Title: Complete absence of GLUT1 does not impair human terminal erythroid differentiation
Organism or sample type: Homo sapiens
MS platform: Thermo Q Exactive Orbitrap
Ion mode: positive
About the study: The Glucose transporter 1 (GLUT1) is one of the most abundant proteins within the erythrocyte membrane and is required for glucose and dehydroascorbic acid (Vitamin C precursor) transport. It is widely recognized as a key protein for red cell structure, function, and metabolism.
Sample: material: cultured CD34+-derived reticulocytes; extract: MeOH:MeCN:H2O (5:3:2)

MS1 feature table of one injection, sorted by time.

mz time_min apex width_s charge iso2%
116.144 3.12 2.7e4 17 - -
355.069 3.12 2.1e4 3 - -
445.119 3.12 1.8e4 3 - -
224.062 3.12 8.4e3 2 - -
463.377 3.12 6.9e3 2 - -
190.071 3.12 6.6e3 6 - -
971.584 3.12 2.3e4 2 - -
176.092 3.12 1.4e4 96 - -
503.370 3.12 1.1e4 2 - -
178.085 3.12 7.7e3 7 - -
747.571 3.12 5.8e3 4 - -
132.077 3.13 5.9e3 7 - -
797.586 3.13 5.6e3 6 - -
369.351 3.14 2.8e5 7 1 5
270.279 3.14 9.1e4 3 1 -
812.543 3.14 2.2e4 6 1 -
774.563 3.14 1.3e4 9 1 -
641.479 3.14 8.7e3 5 - -
791.568 3.14 7.9e3 4 - -
797.620 3.14 7.3e3 6 - -
206.103 3.14 7.1e3 7 - -
195.087 3.14 6.3e3 8 - -
780.551 3.15 2.4e5 42 1 -
441.333 3.15 2.0e4 3 - -
603.509 3.15 1.6e4 8 - -
150.090 3.15 1.2e4 35 - -
907.771 3.15 9.8e3 5 - -
793.591 3.15 9.4e3 11 - -
810.660 3.15 9.2e3 5 - -
778.534 3.15 8.4e3 7 - -
858.581 3.15 7.5e3 6 - -
802.535 3.15 6.7e3 8 - -
267.156 3.15 6.6e3 12 - -
298.310 3.17 7.4e4 3 - -
796.545 3.17 9.7e3 4 1 -
819.605 3.17 6.9e3 7 - -
668.594 3.18 2.0e4 6 1 -
790.563 3.18 1.1e4 12 - -
840.572 3.18 1.1e4 7 - -
604.512 3.18 7.6e3 5 - -
